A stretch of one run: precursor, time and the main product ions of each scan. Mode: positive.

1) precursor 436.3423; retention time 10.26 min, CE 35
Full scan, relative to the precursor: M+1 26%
149.1868 3
391.0028 100

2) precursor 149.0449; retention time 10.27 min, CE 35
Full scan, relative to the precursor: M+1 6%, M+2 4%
93.1079 3
107.0469 3
121.0953 8
131.0215 5
132.9923 100

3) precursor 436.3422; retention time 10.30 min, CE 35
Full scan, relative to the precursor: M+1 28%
390.9853 100
418.0362 3

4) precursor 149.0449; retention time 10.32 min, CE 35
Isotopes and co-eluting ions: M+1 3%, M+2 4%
93.0780 4
107.1240 3
121.0822 5
131.0452 3
133.0219 100

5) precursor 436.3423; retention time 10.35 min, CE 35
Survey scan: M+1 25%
389.9878 5
391.0900 100
417.9112 4

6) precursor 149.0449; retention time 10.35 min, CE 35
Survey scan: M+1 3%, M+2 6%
93.0916 4
121.0271 6
131.1271 4
133.0061 100

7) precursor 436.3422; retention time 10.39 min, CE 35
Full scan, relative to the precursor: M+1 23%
390.3856 18
391.0943 100
418.2411 3

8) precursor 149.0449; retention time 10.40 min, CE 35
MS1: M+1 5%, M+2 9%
107.0775 4
121.0490 8
131.0150 4
133.0219 100
139.9912 2

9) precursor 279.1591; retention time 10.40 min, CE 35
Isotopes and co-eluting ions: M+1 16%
149.0792 39
167.0217 16
201.1752 16
205.0661 100
219.0673 4
233.0945 5
237.9190 81
251.1804 4
260.9329 29
262.9987 4

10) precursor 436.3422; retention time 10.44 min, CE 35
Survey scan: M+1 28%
390.2750 3
390.9872 100

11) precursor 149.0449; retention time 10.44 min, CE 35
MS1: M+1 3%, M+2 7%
93.1136 6
107.0465 3
121.1031 9
131.0066 5
133.0215 100

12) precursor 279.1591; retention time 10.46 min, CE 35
148.9856 28
167.0010 13
201.1498 17
205.0084 100
221.1005 4
232.9221 3
238.0274 44
243.2372 4
260.9191 16
263.1266 3

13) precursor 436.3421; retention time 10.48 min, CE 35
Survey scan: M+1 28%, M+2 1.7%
390.3630 10
391.0586 100

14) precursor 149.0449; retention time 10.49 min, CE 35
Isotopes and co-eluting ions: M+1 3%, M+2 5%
93.0833 5
121.1382 9
130.9975 6
132.9668 100

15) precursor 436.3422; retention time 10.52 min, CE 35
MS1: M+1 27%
149.1801 2
391.0236 100
394.8048 2

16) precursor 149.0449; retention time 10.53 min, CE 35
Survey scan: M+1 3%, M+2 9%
106.9979 5
121.0206 9
131.0918 5
132.9943 100

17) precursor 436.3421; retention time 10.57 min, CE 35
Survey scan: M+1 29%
390.1628 7
391.0435 100
417.7917 3

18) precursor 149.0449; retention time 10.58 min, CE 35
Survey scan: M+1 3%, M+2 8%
107.1416 5
121.0776 8
131.0418 5
132.9810 100

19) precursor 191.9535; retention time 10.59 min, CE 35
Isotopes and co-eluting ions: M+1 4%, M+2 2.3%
146.0354 6
150.9912 6
177.0205 100

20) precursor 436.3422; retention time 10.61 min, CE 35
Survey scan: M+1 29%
149.0296 3
390.9677 100

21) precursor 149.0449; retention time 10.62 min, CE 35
93.1129 4
120.9871 10
131.1214 3
133.0831 100

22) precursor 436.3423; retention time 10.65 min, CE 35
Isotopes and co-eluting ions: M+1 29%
390.2751 9
391.0337 100

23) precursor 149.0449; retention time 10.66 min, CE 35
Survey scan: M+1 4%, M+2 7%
121.0225 7
131.0368 4
133.0268 100

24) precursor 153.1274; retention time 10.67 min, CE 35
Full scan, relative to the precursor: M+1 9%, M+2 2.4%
93.1139 8
95.0737 40
97.1152 6
109.0361 50
111.0539 8
112.0876 8
124.1669 2
126.0480 4
135.1125 100

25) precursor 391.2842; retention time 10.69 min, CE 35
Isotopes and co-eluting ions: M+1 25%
149.0717 100
150.0733 4
166.9524 22
278.9519 45
279.9937 2
299.3559 2
327.8127 2
344.9490 6
345.6543 4
349.9067 3

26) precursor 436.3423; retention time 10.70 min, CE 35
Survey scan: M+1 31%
390.2716 6
391.0985 100

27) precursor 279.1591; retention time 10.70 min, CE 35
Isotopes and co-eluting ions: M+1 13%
149.0868 32
166.9643 17
201.2512 20
205.0798 100
235.1111 4
237.9900 79
255.7670 7
258.8416 4
260.8557 22
263.2567 6

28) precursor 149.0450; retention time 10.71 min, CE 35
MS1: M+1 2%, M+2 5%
93.0804 3
107.0521 3
121.1202 5
131.0684 4
133.0074 100

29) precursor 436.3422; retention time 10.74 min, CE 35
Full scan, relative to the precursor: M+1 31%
390.9593 100

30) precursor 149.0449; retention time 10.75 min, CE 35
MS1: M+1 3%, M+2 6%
93.1064 4
121.0282 11
130.9666 4
133.0440 100

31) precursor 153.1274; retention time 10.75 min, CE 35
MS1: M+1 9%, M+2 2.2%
57.0762 3
93.0145 10
95.0519 37
107.0983 11
109.1275 57
111.0855 10
111.9722 8
125.1120 13
125.9842 6
135.1717 100

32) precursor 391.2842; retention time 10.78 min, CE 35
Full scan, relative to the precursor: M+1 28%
149.0654 100
150.1062 5
167.0168 16
259.3184 3
278.3410 4
278.9736 37
327.7170 3
344.2199 2
345.2224 6
372.9790 2

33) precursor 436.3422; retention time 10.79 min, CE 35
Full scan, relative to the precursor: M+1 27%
390.9890 100

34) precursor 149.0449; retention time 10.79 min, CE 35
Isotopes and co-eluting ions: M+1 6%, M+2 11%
107.0423 6
121.1045 13
130.9907 6
133.0145 100

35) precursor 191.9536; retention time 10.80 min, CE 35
145.9697 5
150.9810 7
176.9903 100

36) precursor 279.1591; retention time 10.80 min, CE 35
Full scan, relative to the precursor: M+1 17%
149.0932 31
167.1063 13
192.9240 2
201.1687 15
205.0141 100
233.0207 3
237.9627 51
251.3148 2
259.9324 2
261.0628 21

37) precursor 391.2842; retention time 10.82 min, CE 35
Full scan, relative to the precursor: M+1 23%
149.0099 100
150.1295 4
166.9653 20
278.9694 35
344.8120 3
349.1733 2
373.1936 2

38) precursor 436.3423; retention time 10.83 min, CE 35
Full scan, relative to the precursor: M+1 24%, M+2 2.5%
390.1754 6
391.0382 100

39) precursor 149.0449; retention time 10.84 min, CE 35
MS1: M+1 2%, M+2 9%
107.0744 3
121.1333 9
131.1001 6
133.0009 100
139.9880 3

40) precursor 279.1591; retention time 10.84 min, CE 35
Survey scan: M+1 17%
149.0448 31
167.0429 11
201.1331 17
204.2604 10
204.8830 100
223.0931 4
237.8540 48
243.2575 3
255.9196 3
261.0901 19

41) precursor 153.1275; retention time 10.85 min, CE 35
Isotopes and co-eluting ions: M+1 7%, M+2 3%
93.0834 11
97.1049 5
107.0557 14
109.0451 61
111.1016 8
111.9686 7
125.0423 14
126.0136 6
135.1810 100
136.8915 4

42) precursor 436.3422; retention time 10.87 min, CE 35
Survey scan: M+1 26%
390.9157 100

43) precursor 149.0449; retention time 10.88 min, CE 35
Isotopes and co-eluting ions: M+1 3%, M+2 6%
81.0387 2
93.0689 5
121.1104 9
131.0348 4
132.9947 100

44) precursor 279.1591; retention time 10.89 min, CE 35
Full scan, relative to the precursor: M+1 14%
149.0971 26
167.1213 9
201.1411 17
204.8752 100
219.1069 3
221.2251 3
237.8384 41
243.2134 4
251.1287 3
261.1863 7

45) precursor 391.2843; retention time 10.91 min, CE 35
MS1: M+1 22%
149.0188 100
150.1090 4
166.9615 25
258.8644 2
259.9860 7
278.9934 33
327.7981 4
345.0774 8
349.6963 3
371.8437 2

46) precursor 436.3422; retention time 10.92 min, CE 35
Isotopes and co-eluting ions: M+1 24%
390.9597 100
417.7177 2

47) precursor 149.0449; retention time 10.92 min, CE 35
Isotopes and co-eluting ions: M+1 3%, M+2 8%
107.0914 4
121.1042 7
131.0781 4
133.0734 100

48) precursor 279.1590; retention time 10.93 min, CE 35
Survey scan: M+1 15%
149.1028 37
166.9695 15
201.1647 25
204.9575 100
221.2271 6
233.2047 4
238.0142 42
251.2904 4
260.9600 16
263.1422 7

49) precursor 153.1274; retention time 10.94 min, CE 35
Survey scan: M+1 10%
95.1153 38
107.0869 14
109.0407 53
112.0812 9
124.9259 15
126.0446 5
127.0508 2
135.0340 100
141.1533 3
144.1907 2

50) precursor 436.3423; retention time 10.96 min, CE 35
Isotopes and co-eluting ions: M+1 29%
391.0134 100

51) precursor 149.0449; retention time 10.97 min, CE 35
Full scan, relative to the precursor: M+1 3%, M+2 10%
93.0958 3
107.0771 4
120.9838 8
131.0411 4
133.0761 100

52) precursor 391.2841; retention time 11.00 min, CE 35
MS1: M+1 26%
149.1715 100
150.0707 3
167.0742 22
260.1845 11
260.8689 7
278.9301 37
279.9706 3
328.0354 2
344.3869 2
345.3585 6

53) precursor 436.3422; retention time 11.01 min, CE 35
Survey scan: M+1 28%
391.1655 100

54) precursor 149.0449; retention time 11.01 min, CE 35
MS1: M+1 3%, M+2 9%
107.0618 4
121.1129 7
131.0242 2
133.0162 100

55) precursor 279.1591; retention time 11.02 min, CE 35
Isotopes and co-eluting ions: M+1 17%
149.0738 26
167.0228 13
201.1755 13
204.9096 100
221.2537 3
232.9368 3
235.1428 4
237.2906 10
238.0291 40
261.1750 18

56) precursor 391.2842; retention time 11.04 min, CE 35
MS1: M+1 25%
149.0594 100
150.1051 4
167.0085 26
278.3067 4
278.9771 33
280.0768 3
327.7964 3
344.8510 2
372.1826 2
373.0536 2

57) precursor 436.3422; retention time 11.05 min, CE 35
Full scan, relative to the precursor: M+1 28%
389.7805 4
391.0978 100

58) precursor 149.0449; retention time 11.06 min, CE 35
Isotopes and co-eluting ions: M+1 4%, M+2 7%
93.1111 3
107.1254 3
121.0350 8
131.1722 3
133.0362 100

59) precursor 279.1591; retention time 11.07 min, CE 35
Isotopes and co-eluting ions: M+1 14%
149.1205 51
167.0502 19
201.0561 23
202.1428 6
205.0223 100
233.0481 6
237.8829 69
258.8144 4
261.0424 31
264.0730 3

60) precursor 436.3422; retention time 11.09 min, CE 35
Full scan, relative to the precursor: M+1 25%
149.0896 3
390.4144 18
391.0936 100

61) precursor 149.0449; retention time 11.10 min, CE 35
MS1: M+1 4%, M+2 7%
93.0759 3
107.0751 3
121.0842 6
131.1237 5
132.9821 100

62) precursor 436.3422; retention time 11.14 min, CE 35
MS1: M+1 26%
390.9862 100
417.8687 2

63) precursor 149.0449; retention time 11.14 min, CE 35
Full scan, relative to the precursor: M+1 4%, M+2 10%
93.1109 2
107.1205 3
121.1019 7
130.9388 3
132.9971 100

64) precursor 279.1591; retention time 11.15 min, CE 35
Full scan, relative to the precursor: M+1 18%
149.0099 31
167.0239 14
201.2026 14
205.0858 100
232.8837 3
235.0192 4
237.7883 67
255.2808 5
260.9506 27
264.0484 4

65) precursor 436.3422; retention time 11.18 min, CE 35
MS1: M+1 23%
389.6615 3
390.9712 100

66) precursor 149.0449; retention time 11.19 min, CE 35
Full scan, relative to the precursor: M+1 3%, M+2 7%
93.0126 3
121.0545 6
130.9787 3
133.0062 100

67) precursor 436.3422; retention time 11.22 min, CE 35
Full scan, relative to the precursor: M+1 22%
391.0150 100

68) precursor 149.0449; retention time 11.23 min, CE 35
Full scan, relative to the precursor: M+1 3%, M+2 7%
93.0861 3
121.0863 7
131.0089 3
133.0543 100

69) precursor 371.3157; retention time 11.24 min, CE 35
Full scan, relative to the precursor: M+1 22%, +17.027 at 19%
111.0408 8
129.0498 47
147.0135 63
240.9868 25
258.9402 100
324.7579 6
329.9968 5
353.0349 9
354.1708 6
355.1148 43

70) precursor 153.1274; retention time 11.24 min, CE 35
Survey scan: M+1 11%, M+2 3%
95.0686 41
97.1070 6
107.0645 12
109.0357 58
111.0619 8
112.0762 10
125.1023 15
126.0556 4
135.1333 100

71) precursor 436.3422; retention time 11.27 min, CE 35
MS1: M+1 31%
390.2885 8
390.9799 100
417.7859 2

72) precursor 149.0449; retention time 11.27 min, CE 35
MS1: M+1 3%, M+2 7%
107.0459 3
121.0693 4
130.9910 4
133.0138 100

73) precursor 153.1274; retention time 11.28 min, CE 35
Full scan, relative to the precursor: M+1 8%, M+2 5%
81.0497 3
95.0073 47
107.1402 15
109.0359 66
110.9749 11
112.0213 8
125.0489 14
126.0867 5
135.1361 100
144.1189 2

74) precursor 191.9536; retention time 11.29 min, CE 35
145.9728 6
151.0615 8
177.0353 100

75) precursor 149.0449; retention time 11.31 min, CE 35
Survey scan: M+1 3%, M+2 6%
121.0169 6
131.0452 3
133.0215 100

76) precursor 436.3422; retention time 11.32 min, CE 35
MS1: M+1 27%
390.9793 100

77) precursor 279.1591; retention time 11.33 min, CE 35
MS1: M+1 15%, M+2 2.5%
149.1600 35
167.0715 11
201.1575 16
204.9764 100
233.0471 3
237.2599 6
237.9525 36
259.9947 3
261.0511 17
263.0988 4

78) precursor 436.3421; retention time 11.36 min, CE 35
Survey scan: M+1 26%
390.3070 10
391.0659 100

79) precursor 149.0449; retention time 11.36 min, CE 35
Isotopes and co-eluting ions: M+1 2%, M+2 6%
107.0112 3
121.0860 6
131.0753 3
132.9797 100

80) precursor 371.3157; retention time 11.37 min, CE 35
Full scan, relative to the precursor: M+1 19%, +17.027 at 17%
111.0823 9
129.0100 49
147.0405 55
240.7461 17
259.0770 100
324.9133 6
327.1003 3
329.9067 10
353.1020 9
355.1562 31

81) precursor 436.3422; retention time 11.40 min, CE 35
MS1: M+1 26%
149.0048 4
391.1133 100
418.1785 3

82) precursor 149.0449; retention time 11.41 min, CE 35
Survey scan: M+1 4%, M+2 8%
93.0475 2
121.0854 5
131.1253 3
133.0471 100

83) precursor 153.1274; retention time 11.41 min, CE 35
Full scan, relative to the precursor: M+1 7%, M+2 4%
93.0910 8
95.0618 44
97.1204 5
107.1368 10
109.0029 56
111.1158 10
112.0379 10
125.0116 13
125.9383 6
135.0752 100

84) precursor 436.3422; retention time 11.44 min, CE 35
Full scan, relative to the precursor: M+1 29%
391.1319 100
418.0154 2

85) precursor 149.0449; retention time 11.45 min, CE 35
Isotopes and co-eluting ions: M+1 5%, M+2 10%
93.0983 3
107.0730 4
131.0897 3
132.9979 100

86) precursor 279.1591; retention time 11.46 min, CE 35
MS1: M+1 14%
149.0999 31
167.0117 12
201.1989 13
204.1278 8
204.9712 100
219.0670 3
237.7886 38
255.3007 5
260.9131 17
263.9102 3

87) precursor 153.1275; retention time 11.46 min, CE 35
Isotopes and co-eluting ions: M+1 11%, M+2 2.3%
93.0689 12
95.1225 40
97.1227 7
107.1357 11
109.0880 57
111.1102 9
112.0652 8
125.0281 14
126.0219 3
135.0657 100

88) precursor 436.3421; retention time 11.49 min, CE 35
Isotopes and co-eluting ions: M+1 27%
260.1399 2
279.2203 2
391.0136 100

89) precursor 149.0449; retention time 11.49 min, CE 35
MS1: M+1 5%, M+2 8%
93.0784 2
121.1329 9
131.0338 4
133.0022 100
140.1611 3

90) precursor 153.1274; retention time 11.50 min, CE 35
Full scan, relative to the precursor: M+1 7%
83.1095 2
97.0217 5
107.1298 10
109.0885 57
111.0155 10
112.0798 8
125.0991 9
125.9812 5
135.0321 100

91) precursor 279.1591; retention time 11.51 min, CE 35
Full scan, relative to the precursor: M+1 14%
149.1953 23
167.0025 16
193.1577 2
201.0889 11
204.9005 100
233.1642 3
238.0554 40
261.0574 22
263.0571 3
270.1338 3

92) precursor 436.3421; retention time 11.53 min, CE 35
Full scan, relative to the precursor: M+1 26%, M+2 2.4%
390.9573 100

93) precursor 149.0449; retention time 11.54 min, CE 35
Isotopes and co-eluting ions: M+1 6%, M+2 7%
93.0733 3
121.1125 10
131.0825 5
133.0389 100

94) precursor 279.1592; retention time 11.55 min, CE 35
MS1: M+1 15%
149.1482 30
167.0560 11
201.1095 10
204.9081 100
221.0769 3
233.0686 4
235.1608 3
237.9141 45
251.1283 8
260.9135 16

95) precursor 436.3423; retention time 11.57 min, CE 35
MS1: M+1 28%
390.2892 12
391.0634 100
418.1319 3

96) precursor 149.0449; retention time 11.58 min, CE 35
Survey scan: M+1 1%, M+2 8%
107.0757 3
121.1203 8
131.0151 3
132.9909 100

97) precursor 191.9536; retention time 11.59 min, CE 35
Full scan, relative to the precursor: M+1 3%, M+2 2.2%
145.9025 7
151.0119 7
177.0248 100

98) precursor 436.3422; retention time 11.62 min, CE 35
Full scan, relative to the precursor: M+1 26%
278.9142 2
390.3605 16
391.0366 100

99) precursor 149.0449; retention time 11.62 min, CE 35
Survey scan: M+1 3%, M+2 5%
107.0361 3
121.1164 9
130.9825 3
132.9942 100

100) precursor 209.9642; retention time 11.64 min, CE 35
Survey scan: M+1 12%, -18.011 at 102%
164.1048 5
169.1355 6
191.9269 100
192.9100 5
194.1331 34

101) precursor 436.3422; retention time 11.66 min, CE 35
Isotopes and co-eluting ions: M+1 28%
390.2013 9
391.0302 100

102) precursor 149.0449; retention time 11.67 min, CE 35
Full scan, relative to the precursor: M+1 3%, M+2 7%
93.0861 3
121.0813 7
130.9727 3
133.0369 100

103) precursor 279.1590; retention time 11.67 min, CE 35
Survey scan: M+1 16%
149.0929 24
167.0950 11
201.1472 13
204.2302 7
204.9155 100
221.1275 4
223.1517 3
237.8511 58
261.0434 20
279.1597 7

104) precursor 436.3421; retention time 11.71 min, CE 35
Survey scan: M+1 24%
149.0408 3
279.0288 3
391.1983 100
418.2854 3

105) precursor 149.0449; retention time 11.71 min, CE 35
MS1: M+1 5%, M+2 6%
107.1293 4
121.1069 9
131.1115 3
133.0844 100

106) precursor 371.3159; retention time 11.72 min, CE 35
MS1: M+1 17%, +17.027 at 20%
110.9461 10
129.0787 47
146.9934 50
240.2615 7
241.0445 27
259.0292 100
324.8702 8
330.2303 8
353.2621 6
355.0866 23

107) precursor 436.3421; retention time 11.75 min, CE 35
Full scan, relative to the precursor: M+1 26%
390.2678 11
391.1256 100

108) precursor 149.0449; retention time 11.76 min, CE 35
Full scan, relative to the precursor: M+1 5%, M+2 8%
93.1136 4
107.0820 4
121.1267 6
130.9795 4
133.1150 100

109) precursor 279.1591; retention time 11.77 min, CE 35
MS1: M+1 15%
149.1282 27
167.0559 9
201.1877 13
204.8897 100
233.0392 4
237.8087 38
251.2043 2
255.8177 6
260.8486 12

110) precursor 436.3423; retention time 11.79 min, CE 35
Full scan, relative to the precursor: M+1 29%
391.0098 100
417.8410 2

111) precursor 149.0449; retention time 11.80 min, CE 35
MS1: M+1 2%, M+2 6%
107.1390 3
121.1089 9
131.1264 3
132.9987 100

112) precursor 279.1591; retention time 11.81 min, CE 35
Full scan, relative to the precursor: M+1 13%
149.0877 31
167.0301 17
201.1179 15
204.2320 17
204.9021 100
221.0963 4
235.0917 5
237.8531 55
243.2500 5
261.0851 23

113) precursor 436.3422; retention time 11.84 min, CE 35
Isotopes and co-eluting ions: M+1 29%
149.1426 3
391.1792 100
418.0465 2

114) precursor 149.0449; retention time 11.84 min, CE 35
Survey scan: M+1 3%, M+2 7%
131.0731 3
133.0136 100

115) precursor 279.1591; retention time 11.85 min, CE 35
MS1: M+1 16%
149.1351 27
167.0136 15
201.1808 18
204.8432 100
233.0472 4
237.9128 63
239.0595 4
260.7410 13
263.0430 4
263.8763 7

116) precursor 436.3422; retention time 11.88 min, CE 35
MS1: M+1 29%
279.0757 3
391.1479 100

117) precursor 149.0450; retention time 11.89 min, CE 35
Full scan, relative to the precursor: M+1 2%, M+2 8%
121.1536 8
131.1749 2
133.0676 100

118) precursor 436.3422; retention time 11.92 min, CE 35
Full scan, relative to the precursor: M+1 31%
390.9707 100
417.9080 4

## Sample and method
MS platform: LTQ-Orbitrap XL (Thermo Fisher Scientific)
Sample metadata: blank injection
Dataset: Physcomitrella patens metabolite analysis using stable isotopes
